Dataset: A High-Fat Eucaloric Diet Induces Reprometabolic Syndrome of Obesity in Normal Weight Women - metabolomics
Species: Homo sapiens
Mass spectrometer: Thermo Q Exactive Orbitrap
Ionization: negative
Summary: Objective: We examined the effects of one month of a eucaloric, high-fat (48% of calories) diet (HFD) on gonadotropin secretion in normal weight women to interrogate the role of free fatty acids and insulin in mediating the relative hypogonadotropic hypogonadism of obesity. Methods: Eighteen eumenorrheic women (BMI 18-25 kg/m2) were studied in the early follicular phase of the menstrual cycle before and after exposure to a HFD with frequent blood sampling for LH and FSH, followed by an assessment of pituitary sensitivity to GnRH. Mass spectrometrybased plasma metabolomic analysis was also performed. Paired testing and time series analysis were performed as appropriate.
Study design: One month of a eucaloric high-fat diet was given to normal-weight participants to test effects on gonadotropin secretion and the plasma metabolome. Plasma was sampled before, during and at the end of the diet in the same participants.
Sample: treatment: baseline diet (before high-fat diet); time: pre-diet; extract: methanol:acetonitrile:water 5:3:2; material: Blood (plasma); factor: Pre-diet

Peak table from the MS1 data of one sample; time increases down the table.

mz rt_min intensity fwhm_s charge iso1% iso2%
492.282 2.36 2.2e5 22 - - -
535.274 2.36 1.6e5 21 - - -
353.208 2.36 1.2e5 4 - - -
468.235 2.36 1.1e5 23 - - -
531.249 2.36 9.4e4 20 - - -
467.252 2.36 9.4e4 32 - - -
617.483 2.36 9.3e4 12 - - -
513.238 2.36 8.8e4 26 - - -
795.576 2.36 8.6e4 15 - - -
285.244 2.36 7.7e4 3 - - -
437.328 2.36 7.3e4 4 - - -
510.263 2.36 6.5e4 3 - - -
672.353 2.36 5.7e4 9 - - -
803.565 2.36 5.2e4 3 - - -
461.328 2.36 9.9e4 12 - - -
435.312 2.36 7.3e4 6 - - -
677.450 2.36 5.8e4 11 - - -
765.551 2.36 5.0e4 6 - - -
489.359 2.37 1.8e5 2 - - -
160.087 2.37 1.0e5 2 - - -
137.054 2.37 9.7e4 7 - - -
120.043 2.37 8.0e4 7 - - -
307.143 2.37 7.1e4 5 - - -
827.565 2.37 7.0e4 3 - - -
231.089 2.37 6.9e4 8 - - -
154.040 2.37 6.3e4 2 - - -
124.058 2.37 6.3e4 2 - - -
528.256 2.37 5.3e4 4 - - -
149.035 2.37 5.1e4 3 - - -
266.116 2.37 2.5e5 2 - - -
214.109 2.37 2.3e5 3 - - -
197.083 2.37 2.1e5 3 - - -
187.098 2.37 1.8e5 5 - - -
253.121 2.37 1.7e5 5 - - -
265.121 2.37 1.3e5 2 - - -
145.059 2.37 1.1e5 3 - - -
238.110 2.37 1.1e5 5 - - -
137.071 2.37 1.0e5 3 - - -
231.100 2.37 1.0e5 5 - - -
147.055 2.37 9.7e4 5 - - -
215.094 2.37 9.5e4 6 - - -
148.087 2.37 9.3e4 15 - - -
147.075 2.37 9.3e4 3 - - -
292.132 2.37 9.1e4 2 - - -
178.073 2.37 8.0e4 6 - - -
197.058 2.37 7.7e4 3 - - -
201.097 2.37 7.4e4 2 - - -
270.111 2.37 7.0e4 4 - - -
269.116 2.37 6.7e4 2 - - -
276.100 2.37 6.7e4 2 - - -
185.046 2.37 6.0e4 4 - - -
258.100 2.37 5.5e4 2 - - -
144.043 2.37 5.1e4 3 - - -
257.212 2.39 1.7e5 7 - - -
481.354 2.40 1.4e5 4 - - -
203.105 2.40 5.9e4 2 - - -
90.008 2.41 3.7e5 5 - - -
249.186 2.41 2.4e5 2 - - -
213.078 2.41 8.0e4 4 - - -
319.264 2.41 7.8e4 1 - - -
431.320 2.41 6.4e4 5 - - -
701.536 2.41 6.0e4 3 - - -
168.077 2.41 5.9e4 5 - - -
529.466 2.41 3.7e5 1 1 32 -
607.444 2.41 2.7e5 2 - - -
779.518 2.41 2.3e5 15 1 62 -
267.158 2.41 1.7e5 1 - - -
509.261 2.41 1.7e5 22 1 46 -
361.278 2.41 1.4e5 31 - - -
545.264 2.41 1.2e5 26 - - -
151.070 2.41 9.3e4 10 - - -
97.003 2.41 9.2e4 5 - - -
549.290 2.41 8.8e4 21 - - -
351.254 2.41 8.2e4 6 - - -
236.094 2.41 6.1e4 5 - - -
445.239 2.42 3.6e5 24 1 26 -
275.202 2.42 2.3e5 2 - - -
463.344 2.42 2.2e5 8 - - -
409.262 2.42 1.3e5 14 - - -
526.203 2.42 1.3e5 26 - - -
389.258 2.42 1.2e5 22 - - -
392.284 2.42 1.1e5 5 - - -
377.274 2.42 1.1e5 27 - - -
387.294 2.42 1.0e5 33 - - -
300.263 2.42 7.2e4 3 - - -
535.411 2.42 6.9e4 2 - - -
418.344 2.42 6.6e4 10 - - -
528.256 2.42 6.3e4 12 - - -
507.369 2.42 5.4e4 2 - - -
221.104 2.42 5.3e4 3 - - -
119.048 2.42 9.0e4 5 - - -
389.283 2.42 8.8e4 12 - - -
267.100 2.42 7.6e4 4 - - -
135.944 2.42 6.1e4 5 - - -
113.071 2.42 5.8e4 6 - - -
474.388 2.42 4.9e4 3 - - -
160.934 2.43 5.7e4 10 - - -
299.202 2.45 2.2e5 2 - - -
464.347 2.45 6.6e4 5 - - -
555.482 2.45 6.2e4 2 - - -
525.202 2.46 3.4e5 23 - - -
299.259 2.46 3.2e5 5 - - -
527.254 2.46 1.8e5 25 - - -
223.028 2.46 1.7e5 2 - - -
521.259 2.46 1.4e5 23 - - -
240.059 2.46 1.2e5 2 - - -
341.270 2.46 8.0e4 4 - - -
527.201 2.46 7.2e4 9 - - -
449.328 2.46 6.4e4 3 - - -
362.286 2.46 4.9e4 3 - - -
465.308 2.46 4.6e4 3 - - -
165.040 2.46 2.3e5 3 - - -
417.302 2.46 1.6e5 4 - - -
241.057 2.46 8.0e4 1 - - -
781.520 2.46 7.9e4 8 - - -
493.284 2.46 5.9e4 3 - - -
313.239 2.46 4.4e4 4 - - -
102.955 2.47 4.7e4 3 - - -
483.370 2.47 1.3e5 7 - - -
389.331 2.48 1.2e5 15 - - -
353.270 2.48 5.8e4 2 - - -
201.906 2.48 5.5e4 6 - - -
392.291 2.48 1.3e5 6 - - -
382.333 2.48 1.1e5 5 - - -
251.202 2.49 3.4e5 3 - - -
243.100 2.49 2.5e5 9 - - -
253.121 2.49 1.9e5 3 - - -
332.138 2.49 7.4e4 3 - - -
281.127 2.49 9.2e4 6 - - -
238.110 2.49 8.9e4 3 - - -
307.143 2.49 8.8e4 7 - - -
421.300 2.49 6.6e4 3 - - -
456.271 2.50 1.3e5 27 - - -
472.259 2.50 8.1e4 8 - - -
347.263 2.50 7.6e4 18 - - -
467.322 2.50 7.4e4 3 - - -
183.067 2.51 4.8e5 5 - - -
121.059 2.51 2.4e5 2 - - -
201.078 2.51 2.2e5 7 - - -
106.036 2.51 2.0e5 4 - - -
431.317 2.51 1.8e5 3 1 36 -
77.258 2.51 1.1e5 1 - - -
158.035 2.51 1.1e5 2 - - -
174.041 2.51 6.7e4 3 - - -
269.249 2.51 5.8e4 6 - - -
231.089 2.51 5.8e4 2 - - -
149.082 2.52 2.8e5 3 - - -
228.089 2.52 2.3e5 7 - - -
92.032 2.52 1.3e5 6 - - -
179.093 2.52 9.9e4 18 - - -
178.073 2.52 8.8e4 26 - - -
177.041 2.52 7.6e4 12 - - -
465.359 2.52 2.9e5 2 1 33 -
517.390 2.52 1.7e5 3 - - -
467.374 2.52 1.1e5 7 - - -
323.223 2.53 1.9e5 2 - - -
437.328 2.53 1.6e5 3 - - -
451.344 2.53 7.3e4 4 - - -
209.083 2.53 7.0e4 5 - - -
124.058 2.53 6.0e4 2 - - -
685.491 2.53 2.6e5 2 1 55 -
345.205 2.53 1.7e5 2 - - -
373.206 2.53 9.1e4 2 - - -
162.078 2.54 4.6e5 7 - - -
607.514 2.54 4.2e5 2 1 51 -
215.105 2.54 2.8e5 4 - - -
115.029 2.54 2.6e5 5 - - -
241.121 2.54 2.5e5 4 - - -
226.110 2.54 1.9e5 7 - - -
123.066 2.54 1.8e5 7 - - -
280.132 2.54 1.7e5 8 - - -
195.067 2.54 1.6e5 7 - - -
489.359 2.54 1.6e5 5 - - -
163.098 2.54 1.3e5 9 - - -
120.043 2.54 1.2e5 8 - - -
393.302 2.54 1.2e5 2 - - -
215.068 2.54 1.2e5 18 - - -
77.013 2.54 9.2e4 8 - - -
258.100 2.54 9.2e4 11 - - -
137.082 2.54 8.8e4 9 - - -
190.109 2.54 8.7e4 7 - - -
817.580 2.54 8.2e4 13 - - -
387.276 2.54 9.9e4 1 - - -
151.070 2.54 8.5e4 11 - - -
162.030 2.54 7.8e4 9 - - -
126.030 2.54 7.0e4 8 - - -
230.068 2.54 6.6e4 2 - - -
171.102 2.55 2.7e5 2 - - -
443.317 2.55 2.4e5 6 - - -
94.003 2.55 1.5e5 4 - - -
509.385 2.55 9.9e4 2 - - -
135.038 2.55 8.1e4 8 - - -
461.328 2.55 6.3e4 4 - - -
239.202 2.56 2.6e5 3 - - -
111.055 2.56 1.8e5 9 - - -
93.044 2.56 1.7e5 7 - - -
192.077 2.56 1.6e5 15 - - -
190.062 2.56 1.1e5 22 - - -
419.317 2.56 1.1e5 11 - - -
276.101 2.56 8.0e4 7 - - -
245.116 2.56 7.5e4 6 - - -
549.290 2.56 5.9e4 6 - - -
158.071 2.56 3.9e5 4 - - -
187.062 2.56 3.5e5 4 - - -
216.089 2.56 3.3e5 7 - - -
146.054 2.56 3.1e5 13 - - -
204.089 2.56 2.9e5 8 - - -
188.057 2.56 2.7e5 8 - - -
178.061 2.56 2.6e5 12 - - -
164.082 2.56 2.6e5 9 - - -
81.044 2.56 2.4e5 9 - - -
131.043 2.56 2.4e5 3 - - -
172.070 2.56 2.2e5 5 - - -
202.109 2.56 1.9e5 8 - - -
193.072 2.56 1.7e5 12 - - -
170.072 2.56 1.6e5 5 - - -
110.071 2.56 1.6e5 5 - - -
112.050 2.56 1.4e5 7 - - -
181.051 2.56 1.3e5 8 - - -
268.132 2.56 1.3e5 8 - - -
246.100 2.56 1.1e5 17 - - -
214.092 2.56 1.0e5 11 - - -
101.034 2.56 9.6e4 7 - - -
168.077 2.56 8.1e4 6 - - -
203.104 2.56 7.3e4 6 - - -
313.239 2.57 1.3e5 3 - - -
250.085 2.57 1.1e5 13 - - -
157.086 2.57 8.6e4 17 - - -
207.088 2.57 7.3e4 8 - - -
491.375 2.57 7.3e4 6 - - -
451.292 2.57 6.2e4 4 - - -
535.402 2.57 1.4e5 3 - - -
232.084 2.57 8.5e4 19 - - -
205.966 2.57 6.3e4 3 - - -
201.089 2.58 4.6e5 7 - - -
252.100 2.58 4.4e5 4 - - -
156.056 2.58 4.2e5 7 - - -
237.089 2.58 4.2e5 7 - - -
119.060 2.58 3.8e5 7 - - -
199.073 2.58 3.6e5 8 - - -
211.073 2.58 3.5e5 7 - - -
196.062 2.58 3.3e5 4 - - -
135.055 2.58 2.8e5 4 - - -
224.094 2.58 2.6e5 4 - - -
223.074 2.58 2.6e5 2 - - -
176.093 2.58 2.4e5 7 - - -
240.100 2.58 2.4e5 7 - - -
203.093 2.58 2.3e5 7 - - -
278.116 2.58 2.1e5 7 - - -
158.054 2.58 1.9e5 4 - - -
139.050 2.58 1.7e5 9 - - -
293.127 2.58 1.6e5 4 - - -
279.112 2.58 1.5e5 12 - - -
151.050 2.58 1.4e5 9 - - -
129.045 2.58 1.4e5 7 - - -
229.121 2.58 1.2e5 8 - - -
152.082 2.58 1.2e5 5 - - -
164.065 2.58 1.2e5 6 - - -
481.303 2.58 1.1e5 14 - - -
282.111 2.58 1.1e5 12 - - -
240.089 2.58 1.0e5 9 - - -
147.075 2.58 1.0e5 9 - - -
172.051 2.58 1.0e5 19 - - -
84.020 2.58 9.8e4 7 - - -
169.061 2.58 8.9e4 11 - - -
263.105 2.58 8.9e4 6 - - -
213.097 2.58 7.6e4 3 - - -
126.066 2.58 7.5e4 3 - - -
444.321 2.58 6.8e4 3 - - -
136.014 2.58 6.1e4 2 - - -
291.112 2.58 1.1e5 9 - - -
819.596 2.58 7.9e4 5 - - -
129.975 2.58 7.7e4 3 - - -
399.275 2.59 2.4e5 2 - - -
265.218 2.59 1.0e5 2 - - -
672.353 2.59 5.7e4 4 - - -
389.283 2.59 1.5e5 10 - - -
515.374 2.59 9.3e4 5 - - -
421.299 2.59 6.6e4 6 - - -
124.014 2.60 1.1e5 3 - - -
270.111 2.60 9.5e4 3 - - -
340.204 2.60 6.8e4 4 - - -
112.998 2.60 6.3e4 8 - - -
218.068 2.60 6.1e4 4 - - -
126.030 2.60 5.9e4 4 - - -
764.545 2.61 6.3e4 2 - - -
633.529 2.62 3.3e5 2 1 55 -
711.507 2.62 1.8e5 2 - - -
371.220 2.62 1.3e5 1 - - -
207.105 2.62 7.7e4 4 - - -
701.537 2.62 7.4e4 6 - - -
418.344 2.62 7.2e4 4 - - -
446.336 2.62 6.6e4 1 - - -
615.361 2.62 5.0e4 3 - - -
164.057 2.63 8.0e4 7 - - -
267.100 2.63 7.1e4 3 - - -
268.095 2.63 7.0e4 3 - - -
208.062 2.63 5.8e4 4 - - -
635.475 2.63 4.0e5 2 1 36 -
323.190 2.63 2.2e5 2 - - -
309.205 2.63 1.8e5 2 - - -
495.318 2.63 1.1e5 21 - - -
820.607 2.63 8.0e4 5 - - -
94.028 2.63 7.8e4 3 - - -
146.024 2.63 7.5e4 11 - - -
373.278 2.63 6.8e4 2 - - -
409.263 2.63 6.7e4 2 - - -
215.009 2.63 6.3e4 11 - - -
295.189 2.64 3.4e5 2 - - -
311.296 2.64 2.9e5 4 - - -
273.207 2.64 2.9e5 2 - - -
158.035 2.64 9.8e4 7 - - -
215.094 2.64 9.6e4 11 - - -
207.088 2.64 7.5e4 2 - - -
290.116 2.64 7.0e4 5 - - -
433.333 2.64 5.9e4 2 - - -
201.097 2.64 8.3e4 4 - - -
199.170 2.64 7.2e4 7 - - -
112.039 2.64 7.0e4 12 - - -
109.003 2.64 6.3e4 9 - - -
281.127 2.65 5.5e4 3 - - -
94.979 2.65 9.8e4 2 - - -
135.894 2.66 1.7e5 5 - - -
389.330 2.66 1.4e5 10 - - -
116.923 2.66 1.2e5 46 - - -
375.314 2.66 8.6e4 9 - - -
313.239 2.66 6.2e4 2 - - -
136.890 2.66 3.5e5 5 - - -
349.206 2.66 2.6e5 2 - - -
335.221 2.66 2.3e5 2 - - -
536.381 2.66 1.7e5 8 - - -
587.340 2.66 1.4e5 6 - - -
511.359 2.66 1.1e5 4 - - -
375.274 2.66 8.9e4 7 - - -
511.400 2.66 8.3e4 2 - - -
827.564 2.66 7.0e4 5 - - -
338.196 2.66 6.6e4 1 - - -
141.029 2.66 5.5e4 2 - - -
93.824 2.66 4.5e4 1 - - -
239.060 2.67 2.8e5 2 - - -
313.079 2.67 1.0e5 3 - - -
671.297 2.67 8.4e4 11 - - -
795.576 2.67 7.7e4 3 - - -
465.308 2.67 7.4e4 4 - - -
439.343 2.68 1.3e5 4 - - -
392.320 2.68 8.5e4 7 - - -
102.955 2.68 6.2e4 2 - - -
867.591 2.68 5.7e4 1 - - -
122.032 2.68 6.4e4 4 - - -
366.269 2.70 2.5e5 8 - - -
509.362 2.70 2.2e5 6 - - -
614.359 2.70 2.1e5 3 1 45 -
116.923 2.70 1.8e5 5 - - -
421.333 2.70 1.6e5 4 - - -
785.670 2.70 1.4e5 6 - - -
299.259 2.70 1.3e5 2 - - -
72.992 2.70 9.7e4 19 - - -
119.048 2.70 9.6e4 19 - - -
87.044 2.70 8.3e4 7 - - -
537.383 2.70 8.2e4 2 - - -
441.341 2.70 8.1e4 2 - - -
67.726 2.70 8.1e4 2 - - -
804.576 2.70 7.5e4 13 - - -
337.192 2.70 1.6e5 2 - - -
419.152 2.70 1.6e5 3 - - -
831.604 2.70 1.3e5 3 - - -
238.110 2.70 1.2e5 5 - - -
519.319 2.70 7.8e4 1 - - -
126.030 2.70 7.0e4 3 - - -
581.456 2.71 4.0e5 2 1 29 -
69.808 2.71 3.9e5 2 - - -
753.626 2.71 2.4e5 2 - - -
315.210 2.71 2.0e5 2 - - -
379.159 2.71 1.4e5 2 - - -
364.211 2.71 1.3e5 2 - - -
67.838 2.71 8.3e4 1 - - -
339.255 2.71 7.6e4 2 - - -
194.049 2.71 6.1e4 4 - - -
106.036 2.71 1.8e5 7 - - -
84.020 2.71 8.8e4 3 - - -
124.014 2.71 8.6e4 2 - - -
215.093 2.72 1.4e5 13 - - -
174.086 2.72 1.3e5 5 - - -
203.104 2.72 1.1e5 2 - - -
149.054 2.72 1.1e5 26 - - -
268.132 2.72 1.1e5 4 - - -
263.105 2.72 1.0e5 13 - - -
151.070 2.72 1.0e5 6 - - -
147.055 2.72 9.8e4 6 - - -
147.075 2.72 9.5e4 5 - - -
236.094 2.72 9.3e4 5 - - -
253.084 2.72 8.9e4 5 - - -
231.089 2.72 8.5e4 3 - - -
137.082 2.72 8.3e4 5 - - -
267.112 2.72 8.1e4 5 - - -
137.054 2.72 7.4e4 2 - - -
163.098 2.72 7.2e4 3 - - -
141.066 2.72 7.0e4 12 - - -
319.143 2.72 6.7e4 5 - - -
205.966 2.72 6.5e4 3 - - -
